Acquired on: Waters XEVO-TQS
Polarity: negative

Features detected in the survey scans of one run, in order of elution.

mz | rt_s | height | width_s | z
296.457 | 367 | 2.0e7 | 8 | -
299.659 | 367 | 1.5e7 | 8 | -
427.010 | 367 | 7.8e6 | 8 | -
426.690 | 367 | 6.7e6 | 10 | -
300.171 | 367 | 6.1e6 | 8 | -
427.074 | 367 | 5.3e6 | 10 | -
427.266 | 367 | 4.6e6 | 10 | -
62.211 | 369 | 1.1e7 | 80 | -
62.275 | 369 | 1.1e7 | 77 | -
309.584 | 369 | 9.8e6 | 18 | -
227.239 | 369 | 3.4e6 | 14 | -
138.100 | 369 | 2.9e6 | 31 | -
137.588 | 369 | 2.3e6 | 10 | -
159.553 | 369 | 2.0e6 | 18 | -
322.838 | 371 | 1.5e7 | 18 | -
323.222 | 371 | 1.4e7 | 20 | -
62.019 | 371 | 1.2e7 | 114 | -
323.670 | 371 | 9.5e6 | 14 | -
61.507 | 371 | 8.7e6 | 104 | -
137.972 | 371 | 2.8e6 | 27 | -
61.763 | 373 | 1.6e7 | 75 | -
322.902 | 373 | 1.5e7 | 18 | -
322.966 | 373 | 1.4e7 | 20 | -
61.891 | 373 | 1.4e7 | 116 | -
323.158 | 373 | 1.4e7 | 18 | -
323.286 | 373 | 1.3e7 | 18 | -
323.478 | 373 | 1.2e7 | 18 | -
323.350 | 373 | 1.2e7 | 20 | -
323.542 | 373 | 1.1e7 | 18 | -
323.606 | 373 | 9.1e6 | 18 | -
322.646 | 373 | 8.3e6 | 18 | -
226.534 | 373 | 4.6e6 | 31 | -
178.316 | 373 | 4.2e6 | 18 | -
247.729 | 373 | 3.6e6 | 14 | -
322.582 | 373 | 3.4e6 | 8 | -
137.780 | 373 | 2.8e6 | 10 | -
61.699 | 375 | 1.3e7 | 106 | -
226.726 | 375 | 5.0e6 | 27 | -
226.854 | 375 | 4.9e6 | 29 | -
213.279 | 375 | 4.2e6 | 12 | -
248.113 | 375 | 4.1e6 | 29 | -
118.952 | 375 | 3.8e6 | 29 | -
213.215 | 375 | 3.7e6 | 12 | -
324.182 | 375 | 3.4e6 | 8 | -
323.030 | 377 | 1.6e7 | 16 | -
323.094 | 377 | 1.2e7 | 20 | -
322.774 | 377 | 1.2e7 | 20 | -
322.710 | 377 | 1.2e7 | 16 | -
323.414 | 377 | 1.2e7 | 16 | -
276.608 | 377 | 4.8e6 | 14 | -
225.189 | 377 | 4.6e6 | 47 | -
212.767 | 377 | 4.5e6 | 35 | -
226.470 | 377 | 4.3e6 | 29 | -
212.639 | 377 | 3.2e6 | 67 | -
313.745 | 379 | 2.7e7 | 12 | -
313.809 | 379 | 2.1e7 | 10 | -
441.608 | 379 | 2.1e7 | 12 | -
440.583 | 379 | 1.9e7 | 10 | -
310.416 | 379 | 1.7e7 | 12 | -
314.066 | 379 | 1.7e7 | 10 | -
313.874 | 379 | 1.7e7 | 10 | -
313.938 | 379 | 1.7e7 | 8 | -
314.386 | 379 | 1.6e7 | 12 | -
314.194 | 379 | 1.6e7 | 8 | -
314.002 | 379 | 1.5e7 | 8 | -
441.736 | 379 | 1.5e7 | 10 | -
314.258 | 379 | 1.4e7 | 10 | -
314.322 | 379 | 1.3e7 | 14 | -
314.514 | 379 | 1.3e7 | 10 | -
314.450 | 379 | 1.1e7 | 10 | -
412.796 | 379 | 1.1e7 | 8 | -
412.989 | 379 | 9.4e6 | 10 | -
310.288 | 379 | 9.2e6 | 10 | -
183.054 | 379 | 9.1e6 | 10 | -
314.578 | 379 | 8.8e6 | 10 | -
413.052 | 379 | 8.1e6 | 10 | -
413.309 | 379 | 8.1e6 | 10 | -
314.642 | 379 | 7.4e6 | 8 | -
413.373 | 379 | 6.6e6 | 8 | -
213.087 | 379 | 6.4e6 | 18 | -
183.182 | 379 | 6.3e6 | 20 | -
213.023 | 379 | 5.8e6 | 14 | -
441.224 | 381 | 3.1e7 | 10 | -
441.160 | 381 | 3.1e7 | 10 | -
440.904 | 381 | 2.9e7 | 12 | -
440.840 | 381 | 2.9e7 | 10 | -
441.032 | 381 | 2.8e7 | 12 | -
440.968 | 381 | 2.7e7 | 10 | -
441.288 | 381 | 2.7e7 | 10 | -
441.096 | 381 | 2.7e7 | 10 | -
440.776 | 381 | 2.6e7 | 10 | -
440.711 | 381 | 2.6e7 | 8 | -
441.416 | 381 | 2.4e7 | 12 | -
441.352 | 381 | 2.3e7 | 10 | -
440.648 | 381 | 2.2e7 | 12 | -
174.409 | 381 | 2.0e7 | 35 | -
441.544 | 381 | 2.0e7 | 10 | -
441.480 | 381 | 1.8e7 | 12 | -
441.672 | 381 | 1.7e7 | 10 | -
146.809 | 381 | 1.2e7 | 51 | -
146.617 | 381 | 1.2e7 | 41 | -
310.352 | 381 | 1.1e7 | 8 | -
147.194 | 381 | 1.1e7 | 55 | -
440.519 | 381 | 1.0e7 | 8 | -
147.258 | 381 | 9.8e6 | 47 | -
146.489 | 381 | 9.2e6 | 45 | -
174.345 | 381 | 8.2e6 | 31 | -
442.312 | 381 | 5.9e6 | 10 | -
442.056 | 381 | 5.9e6 | 8 | -
413.501 | 381 | 5.6e6 | 8 | -
277.120 | 381 | 4.8e6 | 14 | -
212.959 | 381 | 4.6e6 | 22 | -
276.864 | 381 | 4.4e6 | 14 | -
248.049 | 381 | 4.3e6 | 20 | -
212.831 | 381 | 4.0e6 | 49 | -
225.254 | 381 | 3.9e6 | 27 | -
175.434 | 383 | 1.7e7 | 31 | -
147.065 | 383 | 1.5e7 | 35 | -
309.071 | 383 | 1.4e7 | 14 | -
146.681 | 383 | 1.4e7 | 35 | -
146.745 | 383 | 1.3e7 | 45 | -
147.130 | 383 | 1.2e7 | 45 | -
442.184 | 383 | 5.7e6 | 8 | -
212.703 | 383 | 5.6e6 | 27 | -
146.425 | 383 | 5.6e6 | 24 | -
179.340 | 383 | 5.2e6 | 27 | -
147.386 | 383 | 5.1e6 | 18 | -
213.151 | 383 | 3.7e6 | 69 | -
147.001 | 385 | 1.6e7 | 29 | -
146.873 | 385 | 1.4e7 | 39 | -
305.037 | 385 | 1.1e7 | 22 | -
304.461 | 385 | 1.0e7 | 24 | -
305.294 | 385 | 1.0e7 | 20 | -
337.180 | 385 | 9.9e6 | 14 | -
337.244 | 385 | 7.9e6 | 14 | -
225.061 | 385 | 5.9e6 | 29 | -
226.406 | 385 | 3.9e6 | 24 | -
304.717 | 387 | 1.7e7 | 14 | -
304.653 | 387 | 1.5e7 | 16 | -
304.781 | 387 | 1.4e7 | 14 | -
304.909 | 387 | 1.3e7 | 16 | -
304.973 | 387 | 1.3e7 | 16 | -
146.937 | 387 | 1.2e7 | 41 | -
304.845 | 387 | 1.2e7 | 24 | -
305.101 | 387 | 1.2e7 | 18 | -
304.589 | 387 | 1.1e7 | 18 | -
305.229 | 387 | 9.9e6 | 24 | -
146.553 | 387 | 9.2e6 | 67 | -
147.322 | 387 | 8.9e6 | 47 | -
336.796 | 387 | 7.5e6 | 20 | -
224.485 | 387 | 5.8e6 | 29 | -
305.422 | 387 | 5.7e6 | 12 | -
137.268 | 387 | 5.7e6 | 18 | -
336.732 | 387 | 5.4e6 | 14 | -
277.056 | 387 | 4.0e6 | 14 | -
227.046 | 387 | 3.8e6 | 39 | -
227.110 | 387 | 3.6e6 | 41 | -
226.342 | 387 | 3.3e6 | 39 | -
305.165 | 389 | 1.5e7 | 20 | -
304.525 | 389 | 1.3e7 | 14 | -
336.988 | 389 | 9.6e6 | 14 | -
175.498 | 389 | 9.5e6 | 45 | -
337.372 | 389 | 8.5e6 | 14 | -
305.358 | 389 | 7.7e6 | 16 | -
324.438 | 392 | 3.0e7 | 12 | -
327.896 | 392 | 2.8e7 | 8 | -
328.216 | 392 | 2.4e7 | 10 | -
328.408 | 392 | 2.4e7 | 8 | -
328.280 | 392 | 2.2e7 | 8 | -
324.374 | 392 | 2.0e7 | 12 | -
456.013 | 392 | 9.8e6 | 10 | -
336.924 | 392 | 8.3e6 | 14 | -
337.052 | 392 | 7.5e6 | 20 | -
182.990 | 392 | 7.2e6 | 20 | -
455.565 | 394 | 3.1e7 | 12 | -
455.437 | 394 | 2.9e7 | 12 | -
454.733 | 394 | 2.8e7 | 12 | -
455.501 | 394 | 2.8e7 | 12 | -
455.629 | 394 | 2.4e7 | 10 | -
454.605 | 394 | 2.2e7 | 10 | -
328.344 | 394 | 2.1e7 | 8 | -
455.693 | 394 | 2.0e7 | 10 | -
328.088 | 394 | 2.0e7 | 10 | -
327.960 | 394 | 1.9e7 | 12 | -
328.152 | 394 | 1.8e7 | 10 | -
454.541 | 394 | 1.7e7 | 8 | -
455.757 | 394 | 1.7e7 | 10 | -
455.821 | 394 | 1.3e7 | 14 | -
424.641 | 394 | 7.8e6 | 12 | -
456.141 | 394 | 6.7e6 | 10 | -
422.784 | 396 | 3.1e7 | 8 | -
422.720 | 396 | 2.8e7 | 8 | -
212.895 | 398 | 5.4e6 | 41 | -
61.699 | 402 | 9.1e6 | 75 | -
524.070 | 404 | 2.1e7 | 8 | -
159.361 | 404 | 6.0e6 | 12 | -
158.336 | 404 | 5.2e6 | 16 | -
295.049 | 406 | 2.1e7 | 14 | -
295.305 | 406 | 2.0e7 | 16 | -
295.177 | 406 | 1.9e7 | 16 | -
